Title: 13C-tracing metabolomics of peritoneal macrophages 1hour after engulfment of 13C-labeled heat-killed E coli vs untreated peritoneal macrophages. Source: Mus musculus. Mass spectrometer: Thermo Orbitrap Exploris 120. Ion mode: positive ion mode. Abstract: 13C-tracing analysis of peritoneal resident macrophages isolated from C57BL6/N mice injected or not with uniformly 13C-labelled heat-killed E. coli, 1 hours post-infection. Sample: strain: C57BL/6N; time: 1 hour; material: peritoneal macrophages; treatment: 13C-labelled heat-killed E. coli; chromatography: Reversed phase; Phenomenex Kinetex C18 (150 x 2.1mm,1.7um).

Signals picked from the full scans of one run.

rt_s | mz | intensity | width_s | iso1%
140 | 361.222 | 1.5e5 | 1 | -
141 | 221.154 | 7.5e5 | 1 | 12
141 | 282.279 | 4.0e5 | 5 | 22
141 | 493.314 | 2.8e5 | 1 | -
141 | 488.358 | 2.1e5 | 1 | -
141 | 394.338 | 1.4e5 | 15 | -
141 | 322.272 | 1.1e5 | 4 | -
141 | 411.740 | 6.1e4 | 3 | -
141 | 101.035 | 6.6e5 | 2 | -
141 | 449.287 | 3.2e5 | 1 | 26
141 | 556.304 | 2.6e5 | 2 | 36
141 | 444.332 | 1.8e5 | 1 | -
141 | 228.232 | 1.0e5 | 3 | -
141 | 621.416 | 9.3e4 | 2 | -
141 | 584.929 | 6.7e4 | 2 | -
141 | 809.084 | 6.3e4 | 18 | -
141 | 366.373 | 6.1e4 | 4 | -
141 | 405.261 | 3.6e5 | 2 | 27
141 | 361.235 | 2.1e5 | 1 | -
141 | 572.434 | 2.0e5 | 5 | 29
141 | 400.306 | 1.5e5 | 1 | -
141 | 577.392 | 1.3e5 | 2 | -
141 | 836.670 | 1.1e5 | 33 | -
141 | 356.280 | 7.9e4 | 1 | -
141 | 124.087 | 1.2e6 | 2 | -
141 | 99.055 | 1.2e6 | 1 | -
141 | 113.071 | 9.5e5 | 2 | -
141 | 87.092 | 9.4e5 | 1 | -
141 | 128.118 | 8.4e5 | 2 | -
141 | 595.920 | 6.9e5 | 3 | 74
141 | 140.082 | 3.7e5 | 2 | -
141 | 528.411 | 3.3e5 | 2 | 30
141 | 165.114 | 2.7e5 | 3 | -
141 | 115.050 | 2.3e5 | 2 | -
141 | 161.082 | 2.0e5 | 2 | -
141 | 114.066 | 1.7e5 | 93 | -
141 | 129.066 | 1.5e5 | 2 | -
141 | 115.087 | 1.2e5 | 2 | -
141 | 190.109 | 9.7e4 | 8 | -
141 | 96.068 | 8.3e4 | 2 | -
141 | 160.074 | 7.0e4 | 2 | -
141 | 148.087 | 6.7e4 | 2 | -
141 | 90.009 | 6.3e4 | 5 | -
142 | 101.071 | 8.5e5 | 1 | -
142 | 97.076 | 8.4e5 | 1 | -
142 | 126.103 | 7.4e5 | 1 | -
142 | 111.092 | 7.1e5 | 1 | -
142 | 593.442 | 6.8e5 | 3 | 66
142 | 533.366 | 1.8e5 | 2 | -
142 | 86.097 | 5.6e4 | 2 | -
142 | 484.385 | 5.4e5 | 1 | 28
142 | 489.340 | 2.9e5 | 2 | 31
142 | 598.398 | 2.3e5 | 3 | 74
142 | 767.070 | 1.1e5 | 21 | -
142 | 233.190 | 9.4e4 | 1 | -
142 | 506.288 | 2.1e5 | 3 | 25
142 | 136.022 | 5.9e4 | 61 | -
143 | 445.314 | 6.4e5 | 2 | 25
143 | 440.358 | 6.2e5 | 2 | 24
143 | 149.023 | 4.9e5 | 2 | -
143 | 205.086 | 1.3e5 | 2 | -
143 | 786.092 | 7.3e4 | 16 | -
143 | 396.332 | 8.8e5 | 1 | 21
143 | 467.102 | 3.7e5 | 5 | -
143 | 155.129 | 3.2e5 | 1 | -
143 | 169.145 | 1.6e5 | 2 | -
143 | 179.129 | 1.6e5 | 3 | -
143 | 754.062 | 1.5e5 | 25 | -
143 | 152.118 | 1.4e5 | 7 | -
143 | 181.145 | 1.3e5 | 2 | -
143 | 150.103 | 1.1e5 | 7 | -
143 | 291.229 | 1.0e5 | 1 | -
143 | 379.305 | 1.0e5 | 1 | -
143 | 196.156 | 9.2e4 | 6 | -
143 | 424.363 | 8.4e4 | 1 | -
143 | 269.247 | 7.0e4 | 2 | -
143 | 199.180 | 6.4e4 | 49 | -
143 | 212.053 | 5.7e4 | 1 | -
143 | 352.306 | 6.6e5 | 2 | 16
143 | 335.279 | 3.4e5 | 1 | -
143 | 783.069 | 1.3e5 | 19 | -
143 | 380.337 | 1.2e5 | 2 | -
143 | 573.907 | 8.9e5 | 3 | 66
143 | 308.280 | 4.3e5 | 2 | 15
143 | 291.253 | 3.5e5 | 2 | -
143 | 576.385 | 2.7e5 | 3 | 75
143 | 336.311 | 1.1e5 | 2 | -
143 | 269.209 | 1.1e5 | 2 | -
144 | 571.429 | 7.8e5 | 3 | 57
144 | 480.335 | 8.4e4 | 1 | -
144 | 469.098 | 6.9e4 | 5 | -
144 | 321.167 | 2.0e5 | 2 | -
144 | 343.148 | 2.0e5 | 2 | -
144 | 258.243 | 7.3e4 | 3 | -
144 | 110.522 | 2.5e5 | 4 | -
144 | 388.394 | 2.2e5 | 2 | 26
144 | 456.367 | 1.8e5 | 2 | -
144 | 454.361 | 1.2e5 | 1 | -
144 | 460.799 | 9.5e4 | 2 | -
144 | 482.812 | 8.9e4 | 2 | -
144 | 802.537 | 6.1e4 | 13 | -
144 | 114.128 | 6.0e4 | 83 | -
144 | 452.354 | 6.0e4 | 1 | -
144 | 113.108 | 3.1e5 | 2 | -
144 | 445.120 | 1.8e5 | 5 | 33
144 | 468.102 | 1.1e5 | 5 | -
144 | 154.134 | 1.0e5 | 12 | -
144 | 148.087 | 6.7e4 | 5 | -
144 | 408.349 | 6.1e4 | 11 | -
144 | 112.520 | 5.9e4 | 4 | -
145 | 235.169 | 1.8e5 | 2 | -
145 | 456.405 | 1.5e5 | 2 | -
145 | 850.555 | 1.0e5 | 27 | -
145 | 780.589 | 8.6e4 | 19 | -
145 | 160.074 | 6.0e4 | 4 | -
145 | 153.113 | 5.3e5 | 2 | -
145 | 151.098 | 3.4e5 | 4 | -
145 | 375.121 | 3.2e5 | 2 | -
145 | 167.129 | 2.6e5 | 3 | -
145 | 796.584 | 1.7e5 | 33 | 69
145 | 353.139 | 1.7e5 | 2 | -
145 | 192.124 | 1.6e5 | 3 | -
145 | 194.140 | 1.5e5 | 5 | -
145 | 76.039 | 1.5e5 | 8 | -
145 | 540.903 | 8.1e4 | 2 | -
145 | 206.140 | 7.4e4 | 12 | -
145 | 87.055 | 7.3e4 | 5 | -
145 | 80.618 | 6.7e4 | 34 | -
145 | 371.101 | 6.7e4 | 2 | -
145 | 169.108 | 5.7e4 | 2 | -
145 | 170.093 | 5.6e4 | 11 | -
145 | 101.035 | 6.1e5 | 7 | -
145 | 790.537 | 2.6e5 | 16 | 50
145 | 371.183 | 2.5e5 | 1 | -
145 | 771.488 | 8.1e4 | 2 | -
145 | 152.082 | 6.4e4 | 10 | -
145 | 488.367 | 5.9e4 | 2 | -
145 | 814.560 | 5.5e4 | 2 | -
146 | 551.894 | 8.4e5 | 3 | 65
146 | 120.056 | 1.2e5 | 43 | -
146 | 195.174 | 9.5e4 | 1 | -
146 | 784.077 | 6.8e4 | 6 | -
146 | 124.087 | 1.2e6 | 2 | 7
146 | 549.416 | 7.8e5 | 3 | 64
146 | 554.371 | 3.0e5 | 3 | 59
146 | 74.060 | 2.5e5 | 4 | -
146 | 95.061 | 1.7e5 | 3 | -
146 | 755.066 | 8.0e4 | 22 | -
146 | 176.106 | 6.3e4 | 4 | -
146 | 722.506 | 2.1e5 | 2 | 41
146 | 727.461 | 1.3e5 | 1 | -
146 | 85.040 | 8.0e4 | 6 | -
146 | 166.097 | 6.2e4 | 5 | -
146 | 678.480 | 3.2e5 | 2 | 34
146 | 683.435 | 1.8e5 | 2 | 29
146 | 177.113 | 1.1e5 | 8 | -
146 | 175.098 | 9.5e4 | 11 | -
146 | 202.109 | 8.9e4 | 12 | -
146 | 188.093 | 6.0e4 | 5 | -
147 | 851.558 | 5.6e4 | 13 | -
147 | 101.071 | 1.0e6 | 1 | -
147 | 126.103 | 1.0e6 | 4 | -
147 | 97.076 | 9.6e5 | 4 | -
147 | 111.092 | 7.7e5 | 4 | -
147 | 122.071 | 4.7e5 | 8 | -
147 | 639.408 | 2.5e5 | 2 | 38
147 | 103.087 | 1.7e5 | 8 | -
147 | 109.076 | 1.4e5 | 7 | -
147 | 107.061 | 1.3e5 | 4 | -
147 | 399.272 | 9.8e4 | 1 | -
147 | 448.291 | 9.0e4 | 6 | -
147 | 355.246 | 8.8e4 | 2 | -
147 | 167.093 | 8.0e4 | 6 | -
147 | 119.082 | 7.7e4 | 11 | -
147 | 117.066 | 6.7e4 | 5 | -
147 | 128.082 | 6.5e4 | 9 | -
147 | 154.097 | 6.3e4 | 5 | -
147 | 634.453 | 4.7e5 | 2 | 38
147 | 399.358 | 2.9e5 | 3 | 24
147 | 796.077 | 1.3e5 | 25 | -
147 | 529.881 | 8.7e5 | 3 | 62
147 | 527.403 | 6.7e5 | 3 | 63
147 | 590.427 | 5.2e5 | 2 | 39
147 | 595.382 | 3.2e5 | 2 | 32
147 | 532.358 | 3.1e5 | 3 | 55
147 | 454.374 | 1.1e5 | 2 | -
148 | 546.400 | 5.6e5 | 2 | 31
148 | 551.356 | 4.0e5 | 2 | 29
148 | 111.522 | 9.1e4 | 4 | -
148 | 421.340 | 8.9e4 | 2 | -
148 | 521.367 | 6.2e4 | 2 | -
148 | 756.078 | 5.7e4 | 3 | -
148 | 507.329 | 5.8e5 | 2 | 27
148 | 502.374 | 4.5e5 | 2 | 27
148 | 110.522 | 1.3e5 | 1 | -
148 | 542.427 | 7.3e4 | 2 | -
148 | 463.303 | 6.4e5 | 2 | 28
148 | 458.348 | 3.6e5 | 2 | 25
148 | 414.321 | 2.6e5 | 2 | 19
148 | 636.424 | 1.1e5 | 6 | -
